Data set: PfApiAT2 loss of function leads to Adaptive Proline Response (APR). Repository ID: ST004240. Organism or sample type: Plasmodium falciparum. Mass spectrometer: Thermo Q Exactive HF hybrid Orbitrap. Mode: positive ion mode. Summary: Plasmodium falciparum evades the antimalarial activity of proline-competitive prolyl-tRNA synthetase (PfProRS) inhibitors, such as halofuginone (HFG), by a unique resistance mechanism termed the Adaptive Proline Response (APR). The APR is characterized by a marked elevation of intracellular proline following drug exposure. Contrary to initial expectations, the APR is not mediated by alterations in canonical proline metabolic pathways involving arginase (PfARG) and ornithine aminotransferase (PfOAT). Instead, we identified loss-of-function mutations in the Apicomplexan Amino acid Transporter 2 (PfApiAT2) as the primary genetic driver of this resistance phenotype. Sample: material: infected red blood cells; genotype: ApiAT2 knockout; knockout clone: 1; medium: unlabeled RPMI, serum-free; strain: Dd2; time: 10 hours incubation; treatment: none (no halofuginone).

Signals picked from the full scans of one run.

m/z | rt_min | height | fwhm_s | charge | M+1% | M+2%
84.396 | 6.71 | 8.5e5 | 2 | - | - | -
770.567 | 6.71 | 7.4e5 | 6 | 1 | 59 | -
86.177 | 6.71 | 2.7e5 | 3 | - | - | -
760.511 | 6.71 | 1.8e6 | 4 | 1 | 37 | -
760.525 | 6.71 | 1.7e6 | 3 | - | - | -
760.490 | 6.71 | 6.5e5 | 3 | - | - | -
716.557 | 6.71 | 5.3e5 | 4 | 1 | 37 | -
84.731 | 6.72 | 9.7e5 | 3 | - | - | -
82.951 | 6.72 | 2.8e5 | 2 | - | - | -
83.062 | 6.74 | 2.7e5 | 2 | - | - | -
84.396 | 6.74 | 1.5e6 | 1 | - | - | -
84.283 | 6.74 | 1.2e6 | 3 | - | - | -
81.393 | 6.74 | 1.1e6 | 1 | - | - | -
190.144 | 6.74 | 6.6e5 | 5 | - | - | -
74.096 | 6.74 | 5.9e5 | 2 | - | - | -
190.395 | 6.74 | 3.1e5 | 5 | - | - | -
414.357 | 6.75 | 7.6e5 | 3 | - | - | -
82.951 | 6.75 | 7.2e5 | 3 | - | - | -
84.060 | 6.75 | 6.0e5 | 3 | - | - | -
84.732 | 6.75 | 3.7e5 | 3 | - | - | -
424.341 | 6.75 | 6.8e5 | 3 | 1 | 26 | -
750.590 | 6.75 | 6.3e5 | 3 | - | - | -
83.062 | 6.75 | 2.8e5 | 2 | - | - | -
81.393 | 6.76 | 1.7e6 | 1 | - | - | -
745.556 | 6.76 | 1.3e6 | 3 | - | - | -
778.534 | 6.76 | 2.8e5 | 2 | - | - | -
81.729 | 6.77 | 2.2e6 | 2 | - | - | -
124.087 | 6.77 | 1.1e6 | 2 | - | - | -
81.616 | 6.78 | 2.1e6 | 2 | - | - | -
754.534 | 6.78 | 1.8e6 | 4 | 1 | 52 | -
81.392 | 6.78 | 8.4e5 | 1 | - | - | -
791.598 | 6.78 | 4.7e5 | 3 | 1 | 50 | -
81.170 | 6.78 | 3.2e5 | 2 | - | - | -
183.640 | 6.78 | 2.9e5 | 3 | - | - | -
690.541 | 6.78 | 2.5e5 | 3 | 1 | 43 | -
81.729 | 6.78 | 2.3e6 | 1 | - | - | -
793.615 | 6.78 | 1.2e6 | 3 | 1 | 41 | -
718.572 | 6.78 | 4.8e5 | 4 | 1 | 54 | -
81.840 | 6.78 | 4.4e5 | 2 | - | - | -
231.116 | 6.79 | 5.6e5 | 95 | - | - | -
768.548 | 6.79 | 4.7e5 | 3 | 1 | 58 | -
752.517 | 6.79 | 3.7e5 | 2 | 1 | 52 | -
80.060 | 6.79 | 5.2e5 | 2 | - | - | -
124.087 | 6.80 | 2.2e6 | 2 | - | - | -
742.535 | 6.80 | 1.0e6 | 4 | 1 | 41 | -
78.503 | 6.80 | 9.6e5 | 1 | - | - | -
72.081 | 6.80 | 3.2e5 | 6 | - | - | -
166.086 | 6.80 | 1.3e6 | 1 | - | - | -
128.131 | 6.80 | 7.2e5 | 1 | - | - | -
774.561 | 6.80 | 4.3e5 | 6 | 1 | 56 | -
726.503 | 6.80 | 3.1e5 | 3 | 1 | 52 | -
78.614 | 6.80 | 4.2e5 | 3 | - | - | -
798.562 | 6.80 | 3.1e5 | 8 | 1 | 63 | -
765.583 | 6.81 | 4.7e5 | 3 | 1 | 43 | 17
422.325 | 6.81 | 3.3e5 | 3 | - | - | -
137.046 | 6.81 | 3.1e5 | 2 | - | - | -
702.505 | 6.81 | 2.9e5 | 2 | 1 | 30 | -
164.092 | 6.81 | 9.2e5 | 2 | - | - | -
182.985 | 6.81 | 7.2e5 | 2 | - | - | -
141.958 | 6.81 | 5.4e5 | 2 | - | - | -
104.107 | 6.81 | 4.0e5 | 4 | - | - | -
78.502 | 6.81 | 3.9e5 | 3 | - | - | -
239.106 | 6.81 | 2.4e5 | 2 | - | - | -
101.071 | 6.82 | 1.8e6 | 2 | - | - | -
127.125 | 6.82 | 4.4e5 | 2 | - | - | -
393.308 | 6.82 | 2.7e5 | 3 | - | - | -
398.326 | 6.83 | 6.7e5 | 3 | - | - | -
72.081 | 6.83 | 3.6e5 | 1 | - | - | -
288.289 | 6.83 | 3.1e5 | 17 | - | - | -
186.213 | 6.83 | 2.9e5 | 4 | - | - | -
116.107 | 6.83 | 2.9e5 | 7 | - | - | -
371.326 | 6.83 | 1.3e6 | 3 | 1 | 23 | 4
692.521 | 6.84 | 1.0e6 | 3 | 1 | 42 | 12
776.578 | 6.84 | 5.5e5 | 5 | 1 | 45 | -
130.050 | 6.84 | 4.7e5 | 6 | 1 | 6 | -
184.170 | 6.84 | 2.9e5 | 5 | - | - | -
430.374 | 6.84 | 2.6e5 | 3 | 1 | 24 | -
386.326 | 6.85 | 7.6e5 | 3 | - | - | -
678.505 | 6.85 | 1.2e6 | 4 | - | - | -
138.127 | 6.85 | 9.3e5 | 1 | - | - | -
186.213 | 6.85 | 3.1e5 | 6 | - | - | -
778.593 | 6.86 | 4.5e5 | 4 | 1 | 59 | -
127.125 | 6.87 | 1.8e6 | 2 | - | - | -
679.508 | 6.87 | 4.7e5 | 4 | 1 | 29 | 11
210.050 | 6.87 | 4.1e5 | 3 | 1 | 10 | -
301.284 | 6.87 | 3.8e5 | 5 | 1 | 23 | -
157.110 | 6.87 | 2.9e5 | 3 | - | - | -
218.100 | 6.89 | 1.4e6 | 3 | - | - | -
196.118 | 6.89 | 3.3e5 | 3 | - | - | -
186.230 | 6.89 | 2.7e5 | 2 | - | - | -
114.092 | 6.90 | 3.0e5 | 32 | - | - | -
372.310 | 6.90 | 6.8e5 | 3 | 1 | 19 | -
87.055 | 6.90 | 4.1e5 | 10 | - | - | -
564.358 | 6.90 | 3.7e5 | 4 | 1 | 25 | -
369.084 | 6.90 | 3.6e5 | 6 | - | - | -
214.079 | 6.92 | 3.0e5 | 35 | - | - | -
284.331 | 6.93 | 2.1e6 | 29 | - | - | -
202.216 | 6.93 | 1.6e6 | 17 | - | - | -
83.060 | 6.93 | 9.9e5 | 13 | 1 | 6 | -
144.982 | 6.93 | 8.0e5 | 10 | - | - | -
231.170 | 6.93 | 4.3e5 | 4 | - | - | -
174.149 | 6.93 | 3.7e5 | 7 | - | - | -
182.985 | 6.93 | 2.7e5 | 3 | - | - | -
201.123 | 6.93 | 2.4e5 | 4 | - | - | -
102.128 | 6.93 | 6.5e5 | 23 | - | - | -
90.977 | 6.93 | 3.1e5 | 7 | - | - | -
72.081 | 6.94 | 6.2e5 | 9 | - | - | -
165.054 | 6.95 | 1.1e6 | 2 | - | - | -
214.100 | 6.95 | 2.4e5 | 12 | - | - | -
139.131 | 6.96 | 1.7e6 | 2 | - | - | -
136.075 | 6.96 | 5.9e5 | 2 | 1 | 12 | -
285.334 | 6.96 | 4.9e5 | 17 | - | - | -
204.226 | 6.96 | 6.1e5 | 9 | - | - | -
112.112 | 6.96 | 4.8e5 | 10 | - | - | -
147.168 | 6.97 | 1.4e6 | 10 | - | - | -
165.054 | 6.97 | 1.2e6 | 2 | 1 | 10 | -
144.982 | 6.97 | 8.4e5 | 3 | - | - | -
226.045 | 6.97 | 6.8e5 | 3 | 1 | 10 | -
158.154 | 6.97 | 5.2e5 | 5 | - | - | -
129.139 | 6.97 | 2.2e6 | 10 | 1 | 8 | -
200.085 | 6.97 | 3.2e5 | 5 | - | - | -
130.086 | 6.98 | 1.2e6 | 5 | - | - | -
365.277 | 6.98 | 4.1e5 | 5 | 1 | 27 | -
75.100 | 6.98 | 4.9e5 | 4 | - | - | -
230.140 | 6.98 | 4.5e5 | 10 | - | - | -
186.231 | 6.98 | 3.6e5 | 7 | - | - | -
704.485 | 6.99 | 2.6e5 | 5 | - | - | -
75.100 | 7.00 | 4.7e5 | 3 | - | - | -
147.076 | 7.00 | 2.4e6 | 10 | - | - | -
343.295 | 7.00 | 2.0e6 | 3 | 1 | 23 | -
182.985 | 7.00 | 4.1e5 | 2 | - | - | -
247.166 | 7.00 | 3.7e5 | 16 | - | - | -
141.958 | 7.00 | 3.5e5 | 2 | - | - | -
118.086 | 7.01 | 3.2e5 | 17 | - | - | -
144.982 | 7.02 | 7.2e5 | 2 | - | - | -
132.102 | 7.03 | 8.7e5 | 2 | - | - | -
186.231 | 7.03 | 2.5e5 | 2 | - | - | -
246.090 | 7.05 | 1.2e6 | 3 | 1 | 10 | 5
163.133 | 7.05 | 1.2e6 | 19 | - | - | -
398.340 | 7.05 | 4.3e5 | 6 | 1 | 26 | -
150.127 | 7.05 | 3.7e5 | 5 | 1 | 9 | -
72.081 | 7.05 | 3.6e5 | 2 | - | - | -
87.055 | 7.05 | 3.0e5 | 3 | - | - | -
90.408 | 7.06 | 1.3e6 | 2 | - | - | -
86.096 | 7.06 | 1.2e6 | 1 | - | - | -
90.407 | 7.06 | 6.5e5 | 4 | - | - | -
90.520 | 7.06 | 6.1e5 | 2 | - | - | -
90.091 | 7.06 | 5.0e5 | 6 | - | - | -
90.518 | 7.06 | 3.2e5 | 4 | - | - | -
678.468 | 7.08 | 2.3e6 | 5 | 1 | 37 | -
184.073 | 7.08 | 1.7e6 | 5 | - | - | -
90.184 | 7.08 | 6.0e5 | 4 | - | - | -
90.296 | 7.08 | 2.9e5 | 3 | - | - | -
90.183 | 7.08 | 2.6e5 | 4 | - | - | -
147.076 | 7.09 | 1.6e6 | 7 | - | - | -
799.667 | 7.09 | 1.0e6 | 4 | - | - | -
694.464 | 7.10 | 6.1e5 | 3 | - | - | -
700.451 | 7.10 | 5.1e5 | 5 | 1 | 47 | -
165.113 | 7.10 | 1.2e6 | 3 | - | - | -
698.435 | 7.10 | 2.8e5 | 4 | - | - | -
186.213 | 7.10 | 2.5e5 | 5 | - | - | -
186.213 | 7.11 | 3.2e5 | 6 | - | - | -
133.105 | 7.11 | 1.1e6 | 4 | - | - | -
676.453 | 7.12 | 9.2e5 | 5 | 1 | 41 | -
797.651 | 7.12 | 2.7e5 | 3 | 1 | 48 | -
176.066 | 7.12 | 1.3e6 | 4 | - | - | -
784.639 | 7.12 | 2.9e5 | 4 | - | - | -
129.139 | 7.13 | 9.8e5 | 4 | - | - | -
72.081 | 7.13 | 3.2e5 | 4 | - | - | -
783.636 | 7.13 | 5.6e5 | 4 | - | - | -
192.159 | 7.14 | 7.5e5 | 5 | - | - | -
186.213 | 7.14 | 3.5e5 | 4 | - | - | -
214.081 | 7.14 | 3.4e5 | 33 | - | - | -
141.958 | 7.15 | 2.6e5 | 4 | - | - | -
124.087 | 7.15 | 8.7e5 | 3 | - | - | -
759.635 | 7.15 | 6.8e5 | 5 | 1 | 59 | 16
186.218 | 7.15 | 6.3e5 | 13 | - | - | -
664.454 | 7.15 | 4.6e5 | 6 | 1 | 38 | -
758.623 | 7.16 | 3.6e5 | 4 | - | - | -
72.081 | 7.17 | 4.7e5 | 4 | - | - | -
733.618 | 7.17 | 9.5e5 | 6 | 1 | 44 | 12
757.619 | 7.17 | 7.3e5 | 4 | - | - | -
102.128 | 7.17 | 5.8e5 | 13 | - | - | -
112.112 | 7.17 | 3.7e5 | 9 | 1 | 9 | -
186.230 | 7.17 | 2.7e5 | 5 | - | - | -
129.139 | 7.18 | 1.6e6 | 9 | - | - | -
228.097 | 7.18 | 2.8e5 | 4 | - | - | -
144.982 | 7.18 | 8.9e5 | 7 | - | - | -
124.087 | 7.18 | 7.7e5 | 7 | - | - | -
118.123 | 7.18 | 4.7e5 | 13 | 1 | 11 | -
652.444 | 7.18 | 4.0e5 | 5 | - | - | -
75.100 | 7.20 | 1.7e6 | 3 | - | - | -
150.058 | 7.20 | 1.3e6 | 4 | 1 | 6 | 6
146.980 | 7.20 | 4.2e5 | 15 | - | - | -
133.032 | 7.20 | 3.9e5 | 5 | 1 | 7 | -
186.213 | 7.20 | 3.5e5 | 9 | - | - | -
666.433 | 7.21 | 1.0e6 | 4 | 1 | 40 | 11
90.977 | 7.21 | 4.8e5 | 15 | - | - | -
292.132 | 7.21 | 4.4e5 | 4 | - | - | -
83.060 | 7.22 | 5.5e5 | 2 | - | - | -
